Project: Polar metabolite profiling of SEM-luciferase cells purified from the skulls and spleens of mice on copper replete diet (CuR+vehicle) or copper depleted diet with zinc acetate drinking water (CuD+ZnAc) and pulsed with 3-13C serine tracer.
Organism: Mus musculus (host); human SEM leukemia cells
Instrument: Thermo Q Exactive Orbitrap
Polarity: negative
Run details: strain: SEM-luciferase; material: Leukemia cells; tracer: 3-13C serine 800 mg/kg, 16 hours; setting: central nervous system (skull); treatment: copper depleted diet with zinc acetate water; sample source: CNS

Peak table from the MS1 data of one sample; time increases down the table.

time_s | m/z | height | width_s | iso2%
335 | 815.925 | 8.6e5 | 10 | -
335 | 116.983 | 7.4e5 | 28 | -
335 | 159.030 | 5.9e5 | 5 | -
337 | 109.041 | 5.1e5 | 9 | -
337 | 259.970 | 5.1e5 | 9 | -
337 | 693.129 | 4.8e5 | 8 | -
338 | 408.048 | 1.2e6 | 24 | -
338 | 394.759 | 1.1e6 | 8 | -
338 | 761.972 | 8.9e5 | 47 | -
338 | 605.004 | 4.7e5 | 20 | -
339 | 139.023 | 5.4e5 | 14 | -
339 | 822.914 | 4.9e5 | 8 | -
340 | 330.047 | 2.5e6 | 12 | -
340 | 129.031 | 6.1e5 | 76 | -
340 | 91.717 | 4.9e5 | 24 | -
340 | 243.063 | 4.2e5 | 21 | -
341 | 394.916 | 8.5e5 | 16 | -
342 | 137.025 | 4.5e5 | 7 | -
344 | 154.981 | 4.1e5 | 18 | -
344 | 378.972 | 4.0e5 | 17 | -
344 | 277.018 | 2.2e5 | 27 | -
345 | 84.332 | 3.8e5 | 20 | -
345 | 393.038 | 3.2e5 | 38 | -
346 | 235.035 | 2.5e5 | 25 | -
347 | 395.008 | 1.2e6 | 14 | -
347 | 625.951 | 6.9e5 | 15 | -
347 | 294.994 | 3.7e5 | 16 | -
347 | 396.935 | 3.5e5 | 9 | -
347 | 310.978 | 2.2e5 | 13 | -
348 | 168.078 | 2.0e5 | 12 | -
349 | 585.981 | 4.0e5 | 13 | -
349 | 273.006 | 3.8e5 | 15 | -
352 | 835.907 | 2.6e5 | 9 | -
352 | 121.082 | 2.0e5 | 10 | -
353 | 495.977 | 4.3e5 | 17 | -
353 | 97.041 | 3.1e5 | 7 | -
353 | 90.028 | 3.0e5 | 25 | -
354 | 120.070 | 1.4e6 | 7 | -
354 | 127.004 | 1.3e6 | 6 | -
354 | 135.971 | 3.9e5 | 22 | -
354 | 161.036 | 3.9e5 | 31 | -
354 | 223.083 | 2.2e5 | 9 | -
354 | 280.105 | 2.1e5 | 12 | -
355 | 201.026 | 1.8e6 | 22 | -
355 | 129.092 | 1.9e5 | 9 | -
356 | 555.022 | 3.2e6 | 32 | -
356 | 537.010 | 1.7e6 | 14 | -
356 | 217.021 | 7.9e5 | 55 | -
356 | 316.041 | 7.3e5 | 23 | -
356 | 165.077 | 6.8e5 | 22 | -
356 | 553.005 | 4.9e5 | 15 | -
356 | 246.023 | 4.4e5 | 36 | -
356 | 167.994 | 3.6e5 | 9 | -
356 | 395.182 | 3.3e5 | 5 | -
356 | 203.024 | 2.6e5 | 12 | -
356 | 228.001 | 2.2e5 | 10 | -
356 | 281.249 | 1.9e5 | 10 | -
357 | 100.004 | 2.5e6 | 20 | -
357 | 355.053 | 1.7e6 | 7 | -
357 | 292.032 | 1.5e6 | 14 | -
357 | 337.042 | 1.3e6 | 12 | -
357 | 119.035 | 1.2e6 | 5 | -
357 | 726.997 | 1.2e6 | 10 | 57
357 | 300.017 | 1.0e6 | 18 | -
357 | 780.952 | 5.4e5 | 13 | -
357 | 384.976 | 4.3e5 | 28 | -
357 | 435.957 | 3.5e5 | 21 | -
357 | 464.005 | 3.3e5 | 12 | -
357 | 226.013 | 3.0e5 | 13 | -
357 | 196.059 | 2.7e5 | 10 | -
359 | 120.070 | 2.4e6 | 15 | -
359 | 83.025 | 6.8e5 | 106 | -
359 | 381.032 | 5.3e5 | 59 | -
359 | 210.983 | 3.0e5 | 17 | -
359 | 319.032 | 2.8e5 | 10 | -
359 | 202.027 | 2.6e5 | 12 | -
359 | 802.933 | 2.0e5 | 7 | -
359 | 147.067 | 1.7e5 | 12 | -
359 | 175.062 | 1.4e5 | 6 | -
360 | 425.990 | 4.9e5 | 15 | -
360 | 201.114 | 3.5e5 | 17 | -
360 | 338.074 | 2.7e5 | 6 | -
360 | 153.031 | 2.6e5 | 15 | -
360 | 818.595 | 1.9e5 | 7 | -
361 | 236.005 | 1.6e6 | 17 | -
361 | 774.964 | 4.3e5 | 15 | -
361 | 249.026 | 3.5e5 | 15 | -
361 | 113.036 | 2.3e5 | 13 | -
361 | 184.006 | 1.9e5 | 8 | -
361 | 781.954 | 1.9e5 | 13 | -
362 | 172.026 | 2.4e6 | 20 | -
362 | 159.011 | 1.2e6 | 14 | -
362 | 247.027 | 6.3e5 | 13 | -
362 | 782.950 | 5.2e5 | 16 | -
362 | 175.014 | 4.3e5 | 30 | -
362 | 233.155 | 1.8e5 | 13 | -
362 | 156.991 | 1.7e5 | 13 | -
363 | 124.992 | 2.0e6 | 18 | -
363 | 319.048 | 8.9e5 | 16 | -
363 | 147.050 | 5.4e5 | 15 | -
363 | 203.037 | 4.8e5 | 15 | -
363 | 237.062 | 4.5e5 | 32 | -
363 | 142.051 | 4.4e5 | 33 | -
363 | 730.993 | 4.0e5 | 12 | -
363 | 320.063 | 2.9e5 | 9 | -
363 | 548.968 | 2.5e5 | 7 | -
363 | 108.004 | 2.0e5 | 15 | -
363 | 325.068 | 2.0e5 | 7 | -
364 | 275.022 | 1.8e6 | 15 | -
364 | 373.023 | 1.3e6 | 18 | -
364 | 129.039 | 5.1e5 | 60 | -
364 | 447.060 | 4.9e5 | 15 | -
364 | 334.050 | 4.8e5 | 18 | -
364 | 362.043 | 4.7e5 | 21 | -
364 | 345.025 | 3.9e5 | 18 | -
364 | 158.015 | 3.5e5 | 12 | -
364 | 516.997 | 2.6e5 | 8 | -
364 | 76.012 | 2.3e5 | 12 | -
364 | 255.013 | 2.2e5 | 12 | -
365 | 363.038 | 1.7e6 | 21 | -
365 | 351.960 | 6.5e5 | 17 | -
365 | 315.037 | 5.4e5 | 15 | -
365 | 384.962 | 2.9e5 | 18 | -
365 | 340.992 | 2.3e5 | 6 | -
365 | 360.996 | 2.1e5 | 13 | -
365 | 212.003 | 2.0e5 | 15 | -
367 | 390.038 | 2.7e6 | 17 | -
367 | 382.966 | 2.3e6 | 22 | -
367 | 126.905 | 2.2e6 | 18 | -
367 | 142.015 | 2.0e6 | 20 | -
367 | 291.036 | 1.8e6 | 22 | -
367 | 187.098 | 1.7e6 | 18 | -
367 | 387.822 | 9.2e5 | 18 | -
367 | 137.025 | 6.3e5 | 58 | -
367 | 274.026 | 6.0e5 | 14 | -
367 | 389.820 | 4.2e5 | 15 | -
367 | 377.055 | 4.2e5 | 21 | -
367 | 173.046 | 4.2e5 | 40 | -
367 | 316.740 | 3.9e5 | 14 | -
367 | 372.027 | 3.3e5 | 23 | -
367 | 155.010 | 3.3e5 | 15 | -
367 | 752.976 | 2.8e5 | 8 | -
367 | 129.056 | 2.5e5 | 20 | -
367 | 198.005 | 2.2e5 | 13 | -
367 | 359.063 | 2.1e5 | 9 | -
367 | 347.044 | 2.0e5 | 15 | -
368 | 286.920 | 2.1e6 | 40 | -
368 | 207.051 | 2.0e6 | 55 | -
368 | 520.961 | 9.1e5 | 17 | -
368 | 121.030 | 8.7e5 | 74 | -
368 | 122.007 | 4.3e5 | 14 | -
368 | 187.073 | 4.0e5 | 17 | -
368 | 368.983 | 3.0e5 | 15 | -
368 | 393.050 | 2.7e5 | 7 | -
368 | 101.061 | 2.6e5 | 24 | -
368 | 112.041 | 2.5e5 | 16 | -
369 | 318.933 | 4.4e5 | 22 | -
369 | 74.025 | 4.0e5 | 74 | -
369 | 345.064 | 4.0e5 | 10 | -
369 | 215.838 | 3.0e5 | 14 | -
369 | 349.079 | 2.4e5 | 12 | -
369 | 301.057 | 1.9e5 | 9 | -
370 | 288.918 | 9.8e5 | 37 | -
370 | 557.020 | 8.4e5 | 17 | -
370 | 167.035 | 5.9e5 | 21 | -
370 | 383.969 | 4.5e5 | 26 | -
370 | 495.064 | 3.3e5 | 13 | -
371 | 120.999 | 2.3e6 | 17 | -
371 | 333.047 | 2.3e6 | 17 | -
371 | 189.041 | 1.8e6 | 17 | -
371 | 275.041 | 1.6e6 | 23 | -
371 | 386.974 | 1.3e6 | 16 | -
371 | 247.046 | 1.0e6 | 21 | -
371 | 116.035 | 9.5e5 | 21 | -
371 | 203.057 | 8.7e5 | 21 | -
371 | 185.987 | 7.8e5 | 60 | -
371 | 381.971 | 7.6e5 | 17 | -
371 | 201.982 | 5.9e5 | 20 | -
371 | 246.043 | 5.4e5 | 30 | -
371 | 625.065 | 3.7e5 | 7 | -
371 | 266.060 | 3.6e5 | 10 | -
371 | 151.052 | 3.2e5 | 13 | -
372 | 150.002 | 2.0e6 | 7 | -
372 | 189.022 | 2.0e6 | 7 | -
372 | 165.997 | 1.9e6 | 17 | -
372 | 593.961 | 1.5e6 | 12 | -
372 | 287.041 | 1.4e6 | 21 | -
372 | 378.989 | 1.1e6 | 16 | -
372 | 187.025 | 8.9e5 | 17 | -
372 | 203.020 | 8.6e5 | 15 | -
372 | 335.063 | 6.7e5 | 20 | -
372 | 188.025 | 5.7e5 | 6 | -
372 | 151.026 | 4.4e5 | 15 | -
372 | 290.967 | 3.9e5 | 7 | -
372 | 292.012 | 3.8e5 | 7 | -
372 | 276.073 | 3.7e5 | 20 | -
372 | 407.084 | 3.7e5 | 11 | -
372 | 627.063 | 3.6e5 | 7 | -
372 | 579.001 | 3.5e5 | 15 | -
372 | 367.053 | 3.4e5 | 18 | -
372 | 334.991 | 3.4e5 | 12 | -
372 | 185.009 | 3.3e5 | 14 | -
372 | 407.065 | 3.3e5 | 17 | -
372 | 298.003 | 3.2e5 | 16 | -
372 | 248.021 | 2.8e5 | 8 | -
372 | 389.054 | 2.6e5 | 21 | -
372 | 350.993 | 2.3e5 | 24 | -
373 | 241.021 | 2.8e6 | 9 | -
373 | 167.005 | 1.8e6 | 10 | -
373 | 249.062 | 1.4e6 | 46 | -
373 | 159.030 | 1.3e6 | 21 | -
373 | 231.051 | 1.2e6 | 22 | -
373 | 197.031 | 1.2e6 | 8 | -
373 | 123.015 | 8.9e5 | 7 | -
373 | 219.015 | 7.6e5 | 46 | -
373 | 228.997 | 7.4e5 | 7 | -
373 | 784.155 | 4.5e5 | 15 | -
373 | 463.081 | 3.8e5 | 17 | -
373 | 392.049 | 3.5e5 | 38 | -
373 | 140.036 | 3.2e5 | 59 | -
373 | 451.074 | 2.7e5 | 17 | -
373 | 153.991 | 2.6e5 | 9 | -
373 | 278.060 | 2.4e5 | 7 | -
373 | 277.976 | 2.2e5 | 7 | -
375 | 115.004 | 3.0e6 | 17 | -
375 | 380.987 | 2.8e6 | 25 | -
375 | 296.476 | 9.6e5 | 13 | -
375 | 278.013 | 9.2e5 | 14 | -
375 | 307.970 | 8.4e5 | 8 | -
375 | 323.044 | 8.3e5 | 17 | -
375 | 435.079 | 8.1e5 | 11 | -
375 | 277.038 | 7.7e5 | 15 | -
375 | 274.481 | 6.0e5 | 14 | -
375 | 503.049 | 5.5e5 | 17 | -
375 | 319.988 | 4.9e5 | 21 | -
375 | 127.040 | 4.5e5 | 30 | -
375 | 373.079 | 4.4e5 | 21 | -
375 | 200.057 | 4.4e5 | 23 | -
375 | 573.092 | 4.2e5 | 20 | -
375 | 408.060 | 4.2e5 | 7 | -
375 | 291.975 | 3.9e5 | 43 | -
375 | 535.112 | 3.1e5 | 8 | -
375 | 243.024 | 2.4e5 | 9 | -
376 | 265.057 | 2.3e6 | 17 | -
376 | 219.051 | 1.8e6 | 17 | -
376 | 168.078 | 1.4e6 | 14 | -
376 | 293.052 | 1.3e6 | 21 | -
376 | 545.113 | 1.2e6 | 11 | -
376 | 401.058 | 1.0e6 | 39 | -
376 | 423.060 | 9.3e5 | 31 | -
376 | 457.061 | 9.3e5 | 13 | -
376 | 297.047 | 9.2e5 | 14 | -
376 | 487.095 | 9.1e5 | 20 | -
376 | 149.046 | 7.9e5 | 13 | -
376 | 189.091 | 7.0e5 | 13 | -
376 | 125.025 | 7.0e5 | 45 | -
376 | 379.979 | 6.7e5 | 33 | -
376 | 241.036 | 5.7e5 | 22 | -
376 | 213.041 | 5.6e5 | 18 | -
376 | 378.032 | 5.4e5 | 20 | -
376 | 131.024 | 3.7e5 | 40 | -
376 | 547.112 | 3.5e5 | 18 | -
376 | 255.013 | 3.2e5 | 13 | -
376 | 109.030 | 2.8e5 | 23 | -
376 | 410.048 | 2.7e5 | 14 | -
376 | 391.070 | 2.5e5 | 7 | -
376 | 422.064 | 2.5e5 | 10 | -
377 | 479.086 | 1.4e6 | 26 | -
377 | 218.036 | 1.4e6 | 10 | -
377 | 475.071 | 9.6e5 | 14 | -
377 | 212.076 | 8.8e5 | 61 | -
377 | 186.087 | 8.1e5 | 16 | -
377 | 245.044 | 7.1e5 | 10 | -
377 | 343.066 | 6.6e5 | 10 | -
377 | 233.048 | 5.4e5 | 13 | -
377 | 199.025 | 5.1e5 | 32 | -
377 | 397.042 | 5.1e5 | 16 | -
377 | 279.036 | 3.5e5 | 14 | -
377 | 155.035 | 3.2e5 | 26 | -
377 | 471.100 | 3.2e5 | 14 | -
377 | 327.191 | 2.1e5 | 8 | -
378 | 141.020 | 3.1e6 | 17 | -
378 | 72.993 | 2.4e6 | 88 | -
378 | 275.980 | 2.4e6 | 15 | -
378 | 453.090 | 2.2e6 | 16 | -
378 | 460.079 | 2.2e6 | 26 | -
378 | 113.024 | 2.1e6 | 23 | -
378 | 196.979 | 1.8e6 | 11 | -
378 | 462.079 | 1.7e6 | 26 | -
378 | 287.059 | 1.7e6 | 13 | -
378 | 273.977 | 1.6e6 | 31 | -
378 | 469.085 | 1.4e6 | 20 | -
378 | 183.030 | 1.3e6 | 18 | -
378 | 303.975 | 1.2e6 | 38 | -
378 | 232.974 | 1.1e6 | 26 | -
378 | 205.987 | 7.9e5 | 24 | -
378 | 233.982 | 7.6e5 | 26 | -
378 | 476.161 | 7.5e5 | 18 | -
378 | 140.982 | 7.2e5 | 13 | -
378 | 231.990 | 6.9e5 | 39 | -
378 | 202.049 | 6.5e5 | 13 | -
378 | 245.982 | 6.0e5 | 33 | -
378 | 206.991 | 5.8e5 | 13 | -
378 | 253.033 | 5.6e5 | 21 | -
378 | 114.936 | 5.6e5 | 26 | -
378 | 200.018 | 5.5e5 | 22 | -
378 | 370.060 | 5.3e5 | 30 | -
378 | 210.034 | 5.0e5 | 22 | -
378 | 460.901 | 4.9e5 | 43 | -
378 | 114.020 | 4.7e5 | 70 | -
378 | 274.057 | 4.7e5 | 11 | -
378 | 163.077 | 4.6e5 | 52 | -
378 | 227.005 | 4.4e5 | 20 | -
378 | 381.990 | 4.1e5 | 29 | -
378 | 156.031 | 4.1e5 | 41 | -
378 | 199.010 | 3.9e5 | 28 | -
378 | 231.983 | 3.6e5 | 43 | -
378 | 183.000 | 3.5e5 | 32 | -
378 | 405.030 | 3.4e5 | 26 | -
378 | 319.021 | 3.2e5 | 17 | -
378 | 295.068 | 2.8e5 | 16 | -
378 | 478.104 | 2.6e5 | 13 | -
379 | 297.154 | 2.5e6 | 67 | -
379 | 153.020 | 2.2e6 | 20 | -
379 | 169.015 | 1.7e6 | 20 | -
379 | 155.001 | 1.4e6 | 7 | -
379 | 151.061 | 1.3e6 | 15 | -
379 | 242.177 | 1.2e6 | 66 | -
379 | 374.079 | 1.2e6 | 13 | -
379 | 335.017 | 1.0e6 | 33 | -
379 | 139.990 | 7.1e5 | 31 | -
379 | 143.035 | 6.1e5 | 23 | -
379 | 193.036 | 5.6e5 | 35 | -
379 | 128.010 | 5.4e5 | 20 | -
379 | 143.108 | 5.1e5 | 63 | -
379 | 163.040 | 4.8e5 | 11 | -
379 | 136.994 | 3.6e5 | 10 | -
379 | 171.988 | 3.6e5 | 25 | -
379 | 108.004 | 3.5e5 | 35 | -
379 | 478.089 | 3.5e5 | 22 | -
379 | 343.029 | 3.2e5 | 17 | -
379 | 246.006 | 3.0e5 | 15 | -
379 | 195.030 | 2.9e5 | 14 | -
380 | 164.989 | 1.0e6 | 26 | -
380 | 458.904 | 7.8e5 | 47 | -
380 | 261.073 | 6.0e5 | 18 | -
380 | 593.118 | 5.6e5 | 20 | -
380 | 152.036 | 5.4e5 | 31 | -
380 | 112.017 | 4.2e5 | 17 | -
380 | 193.012 | 4.2e5 | 20 | -
380 | 413.071 | 4.0e5 | 13 | -
382 | 531.117 | 3.0e6 | 15 | -
382 | 260.055 | 1.1e6 | 14 | -
382 | 168.984 | 1.1e6 | 65 | -
382 | 216.015 | 1.0e6 | 40 | -
382 | 530.121 | 7.8e5 | 15 | -
382 | 225.041 | 7.3e5 | 26 | -
382 | 115.077 | 3.9e5 | 63 | -
382 | 493.082 | 3.7e5 | 15 | -
382 | 419.066 | 2.9e5 | 14 | -
382 | 116.935 | 2.7e5 | 18 | -
383 | 134.047 | 8.5e5 | 120 | -
383 | 215.020 | 7.2e5 | 22 | -
383 | 207.030 | 5.3e5 | 32 | -
383 | 202.044 | 4.7e5 | 22 | -
383 | 118.999 | 4.3e5 | 67 | -
383 | 283.044 | 3.8e5 | 18 | -
383 | 294.180 | 3.5e5 | 67 | -
383 | 129.092 | 2.5e5 | 8 | -
383 | 164.072 | 2.4e5 | 12 | -
384 | 205.160 | 1.3e6 | 59 | -
384 | 135.045 | 6.9e5 | 38 | -
384 | 269.213 | 5.8e5 | 60 | -
384 | 217.987 | 3.6e5 | 45 | -
384 | 345.084 | 3.4e5 | 30 | -
384 | 281.028 | 3.3e5 | 23 | -
384 | 423.040 | 3.0e5 | 13 | -
385 | 474.088 | 1.2e6 | 18 | -
385 | 575.108 | 6.9e5 | 13 | -
385 | 284.268 | 6.3e5 | 54 | -
385 | 257.996 | 4.0e5 | 7 | -
385 | 125.900 | 4.0e5 | 28 | -
385 | 200.021 | 3.5e5 | 10 | -
385 | 393.068 | 2.9e5 | 29 | -
385 | 223.025 | 2.9e5 | 14 | -
385 | 226.039 | 1.8e5 | 8 | -
386 | 312.173 | 1.6e6 | 70 | -
386 | 123.902 | 9.3e5 | 61 | -
386 | 251.078 | 4.8e5 | 31 | -
386 | 437.075 | 2.9e5 | 8 | -
386 | 293.140 | 2.5e5 | 18 | -
387 | 197.996 | 4.9e5 | 15 | -
387 | 213.002 | 4.1e5 | 50 | -
387 | 124.994 | 3.6e5 | 21 | -
388 | 170.994 | 1.2e6 | 15 | -
388 | 212.018 | 5.7e5 | 40 | -
388 | 235.046 | 5.0e5 | 25 | -
388 | 125.002 | 3.1e5 | 25 | -
388 | 241.218 | 2.4e5 | 31 | -
388 | 149.034 | 2.3e5 | 17 | -
